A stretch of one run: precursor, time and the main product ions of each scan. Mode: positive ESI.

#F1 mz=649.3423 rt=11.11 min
345.106[100%]
346.106[23%]
327.229[15%]
156.137[12%]
325.215[9%]
329.246[9%]
649.345[8%]
347.101[8%]
629.412[6%]
538.306[5%]
647.146[5%]
347.051[5%]
351.268[5%]
647.260[5%]
343.221[5%]
101.082[5%]
251.154[5%]
348.101[5%]

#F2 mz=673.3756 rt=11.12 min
347.103[100%]
348.107[56%]
346.109[51%]
345.105[47%]
351.257[45%]
349.098[24%]
156.138[13%]
363.131[12%]
549.361[12%]
312.192[12%]
328.227[11%]
369.198[11%]
349.201[11%]
640.727[11%]
399.062[10%]
358.229[10%]
512.168[10%]
357.160[10%]

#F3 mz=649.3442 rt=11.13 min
345.106[100%]
346.108[19%]
329.242[17%]
156.138[16%]
327.230[15%]
347.103[15%]
347.196[15%]
355.391[12%]
647.419[9%]
264.268[7%]
415.237[7%]
603.076[7%]
306.246[7%]
251.224[6%]
319.065[6%]
343.276[6%]
345.185[6%]
394.855[6%]

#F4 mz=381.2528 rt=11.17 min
381.256[100%]
379.261[22%]
315.206[15%]
341.211[15%]
126.965[15%]
341.178[14%]
111.120[14%]
332.895[14%]
379.294[13%]
323.195[13%]
247.938[13%]
320.261[13%]
192.027[12%]
322.288[12%]
325.223[12%]
355.387[12%]
195.117[12%]
98.042[11%]

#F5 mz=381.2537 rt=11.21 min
381.254[100%]
379.284[20%]
308.242[11%]
350.996[10%]
166.028[9%]
297.202[9%]
133.099[9%]
313.209[9%]
341.191[8%]
127.990[8%]
184.072[8%]
327.997[8%]
261.059[8%]
379.218[8%]
253.190[8%]
310.215[8%]
312.941[8%]
322.194[8%]

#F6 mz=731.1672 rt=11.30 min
377.079[100%]
378.080[18%]
379.075[13%]

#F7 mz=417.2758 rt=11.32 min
417.275[100%]
377.078[42%]
378.084[24%]
370.028[13%]
408.303[13%]
415.184[13%]
184.071[13%]
149.022[13%]
397.184[12%]
309.200[11%]
377.144[11%]
335.190[10%]
375.214[10%]
399.309[10%]
186.037[9%]
159.113[9%]
280.969[9%]
371.242[9%]

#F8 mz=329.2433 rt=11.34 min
329.243[100%]
327.230[26%]
327.303[17%]
142.078[17%]
311.312[15%]
164.044[14%]
245.154[14%]
234.125[13%]
294.683[12%]
319.083[12%]
166.013[12%]
295.165[12%]
276.838[11%]
311.008[11%]
309.214[11%]
191.179[10%]
184.075[9%]
289.212[9%]

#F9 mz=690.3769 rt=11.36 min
377.078[100%]
378.080[23%]
379.077[20%]
380.079[14%]
336.288[11%]
296.216[10%]
152.066[9%]
456.944[9%]
387.174[8%]
331.201[8%]
379.312[8%]
376.858[8%]
378.331[8%]
362.930[8%]
496.872[8%]
687.880[8%]
156.139[8%]
331.277[8%]

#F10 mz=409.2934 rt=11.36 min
184.074[100%]
409.288[49%]
264.261[34%]
281.174[20%]
379.226[16%]
333.258[15%]
144.085[14%]
193.996[13%]
250.071[13%]
262.240[13%]
220.942[13%]
287.232[13%]
185.127[12%]
199.127[12%]
322.208[12%]
278.287[12%]
185.076[12%]
368.246[12%]

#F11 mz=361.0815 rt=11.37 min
172.115[100%]
116.050[25%]
147.077[19%]
205.159[18%]
173.120[17%]
174.113[16%]
193.101[15%]
117.050[14%]
180.148[14%]
226.946[14%]
299.069[14%]
319.247[14%]
305.181[14%]
352.668[14%]
276.947[13%]
341.251[12%]
145.100[12%]
222.952[12%]

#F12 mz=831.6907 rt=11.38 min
184.074[100%]
831.696[52%]
493.326[21%]
652.594[19%]
185.074[19%]
491.314[18%]
365.134[18%]
377.063[16%]
564.872[15%]
498.243[14%]
705.736[14%]
506.953[14%]
477.333[14%]
116.053[13%]
710.429[13%]
417.280[13%]
461.319[13%]
495.313[13%]

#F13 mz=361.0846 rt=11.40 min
172.116[100%]
116.053[20%]
173.119[16%]
361.082[9%]

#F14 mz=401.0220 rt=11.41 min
172.114[100%]
361.082[65%]
362.081[29%]
116.052[16%]
173.116[12%]
376.681[11%]
360.002[10%]
401.025[10%]
392.325[10%]
371.246[9%]
357.879[9%]
129.985[9%]
314.207[8%]
315.976[8%]
347.975[8%]
392.841[8%]
187.983[8%]
368.995[8%]

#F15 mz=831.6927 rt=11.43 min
184.072[100%]
831.696[28%]
172.117[18%]
494.327[14%]
650.581[12%]
361.087[11%]
829.723[11%]
185.074[10%]
490.306[10%]
489.295[8%]
491.328[8%]
339.863[8%]
652.599[8%]
653.604[8%]
146.985[7%]
564.176[7%]
116.058[7%]
494.391[7%]

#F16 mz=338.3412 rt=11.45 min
172.115[100%]
116.052[28%]
173.117[13%]

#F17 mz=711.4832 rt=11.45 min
367.240[100%]
368.241[25%]
377.056[20%]
375.099[15%]
172.118[14%]
369.239[9%]
376.109[8%]
370.240[6%]
156.143[5%]
711.481[5%]
116.055[4%]

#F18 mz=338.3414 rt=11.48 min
172.115[100%]
116.055[55%]
169.936[20%]
277.060[17%]
297.934[17%]
117.055[15%]
321.311[15%]
109.099[14%]
281.146[14%]
336.288[14%]
173.118[13%]
325.719[13%]
174.109[13%]
288.157[13%]
304.910[12%]
291.861[11%]
315.227[10%]
308.039[9%]

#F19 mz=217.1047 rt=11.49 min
217.104[100%]
199.118[10%]
168.127[10%]
128.984[10%]
188.109[10%]
135.104[9%]
213.085[8%]
174.917[7%]
182.101[7%]
135.963[5%]
204.163[4%]
187.171[4%]

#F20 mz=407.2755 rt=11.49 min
407.273[100%]
184.073[86%]
367.238[82%]
264.270[29%]
265.279[22%]
310.303[21%]
368.254[20%]
405.269[17%]
145.100[11%]
183.104[11%]
241.160[11%]
279.230[10%]
361.241[10%]
365.258[10%]
343.283[10%]
264.304[10%]
369.247[10%]
340.142[9%]

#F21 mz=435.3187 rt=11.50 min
435.317[100%]
184.077[12%]
414.151[11%]
428.230[11%]
316.100[10%]
187.002[10%]
115.959[10%]
285.222[10%]
163.115[9%]
189.131[9%]
414.418[9%]
187.117[9%]
214.129[9%]
237.996[9%]
171.118[9%]
203.924[9%]
413.317[9%]
135.001[8%]

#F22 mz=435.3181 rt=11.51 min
435.319[100%]
182.902[11%]
145.104[10%]
422.319[10%]
333.272[10%]
173.131[9%]
426.317[9%]
262.182[9%]
413.313[9%]
431.233[9%]
179.927[9%]
132.074[8%]
159.116[8%]
359.431[8%]
413.803[8%]
433.401[8%]
174.010[8%]
400.180[8%]

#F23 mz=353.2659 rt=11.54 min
353.266[100%]
331.303[23%]
336.306[22%]
335.295[21%]
213.051[16%]
117.070[14%]
129.075[14%]
192.908[14%]
187.032[13%]
351.247[13%]
338.334[13%]
168.001[12%]
135.007[12%]
149.060[12%]
140.913[11%]
293.073[11%]
342.727[11%]
284.812[11%]

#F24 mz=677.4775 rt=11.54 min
677.477[100%]
367.136[16%]
172.118[14%]
675.788[14%]
116.053[13%]
470.305[13%]
502.548[13%]
476.180[13%]
492.803[12%]
394.267[12%]
375.295[12%]
344.280[11%]
361.070[11%]
547.199[11%]
610.784[11%]
188.147[10%]
337.095[10%]
532.173[10%]

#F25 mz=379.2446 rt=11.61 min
379.246[100%]
341.242[18%]
107.085[12%]
163.112[12%]
186.075[12%]
136.928[11%]
338.950[11%]
311.187[11%]
133.101[11%]
269.231[11%]
359.031[11%]
191.178[11%]
165.162[10%]
174.112[10%]
177.050[10%]
118.918[10%]
293.182[10%]
173.119[9%]

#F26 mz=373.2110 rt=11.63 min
373.210[100%]
371.196[8%]
151.049[7%]
321.276[6%]
313.008[6%]
220.942[5%]
315.234[5%]
320.991[5%]
349.045[5%]
241.018[5%]
219.085[5%]
331.991[5%]
101.974[5%]
231.053[5%]
243.061[5%]
260.076[5%]
348.788[4%]
134.104[4%]

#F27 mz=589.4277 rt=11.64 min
589.426[100%]
427.332[17%]
426.321[14%]
312.230[14%]
417.304[14%]
421.387[13%]
425.308[13%]
559.656[13%]
428.316[13%]
305.212[12%]
417.800[12%]
435.180[12%]
305.258[12%]
187.149[11%]
406.150[11%]
339.155[11%]
340.942[11%]
414.276[11%]

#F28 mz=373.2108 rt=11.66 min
373.211[100%]
204.163[12%]
318.998[11%]
184.075[10%]
329.277[9%]
280.846[8%]
371.195[8%]
344.136[8%]
283.252[8%]
129.985[7%]
362.252[7%]
223.112[7%]
313.145[7%]
330.231[7%]
119.094[7%]
355.274[7%]
313.057[7%]
171.950[7%]

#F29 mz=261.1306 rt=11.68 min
261.130[100%]
259.206[27%]
119.087[7%]
222.187[6%]
238.949[6%]
175.153[6%]
199.158[6%]
158.888[5%]
123.080[5%]
143.088[5%]
198.053[5%]
200.931[4%]
147.043[4%]
203.140[2%]
258.163[2%]

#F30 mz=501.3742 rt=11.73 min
501.373[100%]
226.951[13%]
371.177[12%]
426.329[12%]
478.375[11%]
462.109[11%]
364.889[11%]
236.966[11%]
270.012[11%]
326.060[11%]
132.986[11%]
498.194[11%]
257.150[10%]
471.302[10%]
248.926[10%]
200.029[10%]
475.237[10%]
498.487[10%]

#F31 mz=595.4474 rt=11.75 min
309.218[100%]
327.232[25%]
310.222[21%]
349.216[12%]
595.454[12%]
328.239[10%]
475.554[8%]
125.061[8%]
169.104[8%]
332.005[7%]
375.175[7%]
455.217[7%]
457.867[7%]
231.208[7%]
346.136[7%]
435.429[7%]
592.498[6%]
307.201[6%]

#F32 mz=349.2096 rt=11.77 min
349.210[100%]
309.219[97%]
327.225[29%]
310.221[24%]
288.238[10%]
340.002[10%]
286.214[9%]
173.131[9%]
122.108[8%]
144.932[8%]
278.891[8%]
333.265[7%]
211.059[7%]
311.232[7%]
203.177[7%]
221.196[7%]
308.203[7%]
232.104[7%]

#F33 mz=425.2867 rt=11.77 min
425.287[100%]
410.296[14%]
264.265[10%]
145.107[8%]
314.168[8%]
236.063[7%]
385.777[7%]
159.022[7%]
285.006[7%]
365.243[7%]
241.089[7%]
411.196[7%]
328.221[7%]
407.282[7%]
255.968[7%]
335.208[7%]
207.136[6%]
128.964[6%]

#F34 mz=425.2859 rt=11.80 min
425.286[100%]
180.956[20%]
162.945[19%]
326.324[17%]
252.139[16%]
423.370[15%]
423.263[14%]
414.337[14%]
384.211[13%]
408.388[13%]
139.993[13%]
210.187[12%]
380.246[12%]
241.893[11%]
279.290[11%]
167.995[11%]
289.245[11%]
423.324[11%]

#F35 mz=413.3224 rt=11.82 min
413.321[100%]
184.071[18%]
411.373[15%]
328.238[15%]
277.132[13%]
187.078[12%]
124.999[11%]
236.060[11%]
248.063[11%]
339.235[11%]
187.108[10%]
231.141[10%]
391.092[10%]
196.116[10%]
227.201[10%]
136.930[10%]
371.169[10%]
179.177[9%]

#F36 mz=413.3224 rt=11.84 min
413.323[100%]
184.070[32%]
212.237[30%]
267.162[18%]
351.783[18%]
253.117[18%]
329.234[17%]
337.273[17%]
338.206[17%]
393.776[17%]
315.304[17%]
227.198[16%]
338.272[16%]
363.191[16%]
264.264[16%]
367.337[16%]
330.933[15%]
388.165[15%]

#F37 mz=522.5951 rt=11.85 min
522.599[100%]
262.876[14%]
509.761[14%]
172.127[13%]
256.937[13%]
295.226[13%]
353.016[13%]
119.085[12%]
513.822[12%]
253.155[12%]
299.909[12%]
163.144[12%]
184.072[12%]
426.320[12%]
295.250[12%]
364.026[12%]
492.321[12%]
236.206[11%]

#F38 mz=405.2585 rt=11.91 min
337.270[100%]
338.273[31%]
184.077[11%]
335.769[7%]
385.765[7%]
241.166[6%]
339.274[6%]
366.266[6%]
264.272[6%]
265.251[6%]
368.315[6%]
197.132[5%]
251.182[5%]
159.118[5%]
185.077[5%]
351.186[5%]
367.254[5%]
149.140[5%]

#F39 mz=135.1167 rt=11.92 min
121.089[100%]
120.082[33%]
106.066[28%]
122.097[19%]
135.119[17%]
119.072[15%]
105.056[13%]
107.083[12%]

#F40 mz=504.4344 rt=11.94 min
504.435[100%]
366.269[54%]
347.297[52%]
347.798[49%]
354.271[43%]
384.280[30%]
336.258[24%]
349.778[23%]
310.308[23%]
356.301[23%]
341.782[22%]
372.280[19%]
328.318[18%]
355.274[18%]
311.314[14%]
350.305[14%]
386.304[14%]
213.152[13%]

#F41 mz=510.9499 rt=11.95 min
510.951[100%]
366.269[47%]
347.796[40%]
347.293[34%]
367.267[24%]
384.282[22%]
328.322[20%]
356.300[19%]
356.798[18%]
385.282[12%]
341.240[11%]
509.333[10%]
266.285[8%]
372.284[8%]
184.150[8%]
349.297[8%]
311.310[7%]
180.175[7%]

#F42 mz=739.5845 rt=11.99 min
366.268[100%]
739.584[64%]
412.272[50%]
384.279[31%]
413.267[29%]
410.256[26%]
367.268[20%]
408.257[20%]
336.256[20%]
385.297[18%]
350.303[17%]
414.278[17%]
328.317[17%]
354.262[16%]
694.583[16%]
156.177[16%]
411.251[15%]
417.275[15%]

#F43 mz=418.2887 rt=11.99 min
350.303[100%]
351.308[27%]
370.210[7%]
184.072[6%]
279.094[6%]
169.099[5%]
410.288[5%]
197.099[5%]
235.137[5%]
171.136[5%]
105.071[4%]
201.044[4%]
338.770[4%]
401.982[4%]
166.161[4%]
197.132[4%]

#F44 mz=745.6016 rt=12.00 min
350.302[100%]
417.275[70%]
351.305[35%]
419.291[24%]
418.285[16%]
352.314[6%]
184.072[5%]
677.605[4%]
180.959[4%]

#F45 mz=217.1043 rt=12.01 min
217.105[100%]
177.105[8%]
184.040[6%]
181.052[6%]
158.106[6%]
186.111[4%]

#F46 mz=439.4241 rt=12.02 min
439.424[100%]
183.186[43%]
283.258[32%]
399.248[23%]
420.326[20%]
420.204[19%]
375.322[18%]
350.293[18%]
159.113[17%]
113.099[17%]
130.165[17%]
173.045[16%]
405.806[16%]
119.085[16%]
172.117[16%]
256.127[16%]
284.157[16%]
355.267[16%]

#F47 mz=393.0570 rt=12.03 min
172.116[100%]
393.056[69%]
116.052[17%]
204.089[15%]
188.966[14%]
350.302[12%]
173.120[9%]
227.076[7%]

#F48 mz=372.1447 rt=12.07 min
204.088[100%]
372.146[18%]
172.115[12%]
205.090[10%]
206.084[7%]
316.083[7%]
260.019[6%]
128.144[5%]

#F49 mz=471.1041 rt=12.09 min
471.103[100%]
172.116[36%]
432.998[32%]
116.055[31%]
432.270[22%]
221.125[22%]
247.171[22%]
421.387[22%]
149.133[22%]
399.201[21%]
187.152[20%]
366.243[20%]
137.002[18%]
205.162[17%]
408.938[17%]
337.286[17%]
213.160[16%]
126.127[16%]

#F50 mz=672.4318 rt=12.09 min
672.429[100%]
670.600[26%]
303.123[23%]
350.302[20%]
426.834[20%]
158.968[19%]
605.429[19%]
252.155[18%]
630.341[18%]
320.873[18%]
362.210[18%]
611.428[18%]
204.092[17%]
606.884[17%]
252.901[17%]
135.009[17%]
301.123[17%]
650.374[16%]

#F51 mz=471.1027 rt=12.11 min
471.107[100%]
172.116[31%]
432.992[17%]
173.124[15%]
185.159[15%]
426.333[14%]
441.309[14%]
447.796[14%]
407.190[14%]
233.152[13%]
325.291[13%]
448.078[13%]
390.191[12%]
455.352[12%]
432.772[12%]
156.135[12%]
291.046[12%]
426.834[12%]

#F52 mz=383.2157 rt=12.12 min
383.216[100%]
172.116[92%]
116.053[23%]
173.119[17%]
174.110[5%]
219.172[5%]

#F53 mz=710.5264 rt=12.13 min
383.216[100%]
172.115[52%]
384.217[31%]
116.052[19%]
173.120[10%]
385.213[8%]
174.109[4%]

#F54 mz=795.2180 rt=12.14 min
434.990[100%]
172.115[60%]
432.995[49%]
439.135[43%]
116.052[30%]
471.100[30%]
433.999[27%]
629.241[22%]
627.246[22%]
173.119[16%]
435.997[15%]
473.096[14%]
472.108[13%]
383.212[13%]
156.136[12%]
184.073[12%]
385.210[11%]
628.242[11%]

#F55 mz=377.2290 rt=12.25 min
156.139[100%]
157.138[12%]
377.232[12%]
375.280[10%]
357.103[7%]
184.069[7%]
332.227[6%]
347.233[6%]
375.087[6%]
365.148[6%]
346.158[6%]
116.051[6%]
375.245[6%]
330.188[6%]
347.136[6%]
100.072[5%]
288.035[5%]
335.251[5%]

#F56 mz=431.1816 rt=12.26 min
431.184[100%]
376.657[15%]
172.111[11%]
428.333[9%]
95.087[9%]
371.242[8%]
373.201[8%]
255.090[8%]
184.076[7%]
345.240[7%]
339.221[7%]
308.297[7%]
369.247[7%]
422.815[7%]
300.147[7%]
264.265[7%]
313.174[7%]
152.076[6%]

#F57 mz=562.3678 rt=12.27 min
562.372[100%]
559.420[55%]
560.430[37%]
517.317[23%]
256.262[21%]
430.924[21%]
120.967[20%]
311.292[20%]
269.026[19%]
260.086[18%]
199.149[18%]
419.266[17%]
523.340[17%]
274.268[17%]
135.000[17%]
518.351[17%]
164.001[16%]
356.153[16%]

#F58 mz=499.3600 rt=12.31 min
499.359[100%]
497.248[11%]
496.330[11%]
497.351[10%]
206.086[9%]
497.455[9%]
135.002[8%]
201.168[7%]
136.114[7%]
480.261[7%]
243.114[7%]
496.796[7%]
431.278[7%]
437.708[7%]
225.102[7%]
173.079[6%]
237.165[6%]
266.164[6%]

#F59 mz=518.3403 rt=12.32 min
518.342[100%]
516.397[25%]
477.333[18%]
244.979[17%]
515.386[15%]
253.199[11%]
163.016[11%]
236.053[11%]
139.039[10%]
450.267[10%]
403.316[9%]
278.911[9%]
395.223[9%]
516.340[9%]
368.146[9%]
107.960[9%]
479.311[9%]
200.962[8%]

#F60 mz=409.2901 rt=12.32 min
264.267[100%]
184.073[61%]
409.287[28%]
125.000[22%]
185.076[21%]
265.272[20%]
126.002[10%]
335.270[10%]
98.984[9%]
119.087[9%]
368.371[9%]
398.337[9%]
279.200[9%]
211.232[8%]
170.057[8%]
293.280[8%]
249.077[8%]
362.293[8%]

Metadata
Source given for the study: mixed oral bacterial isolates
Acquired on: maXis
Material: biofilm extract
Data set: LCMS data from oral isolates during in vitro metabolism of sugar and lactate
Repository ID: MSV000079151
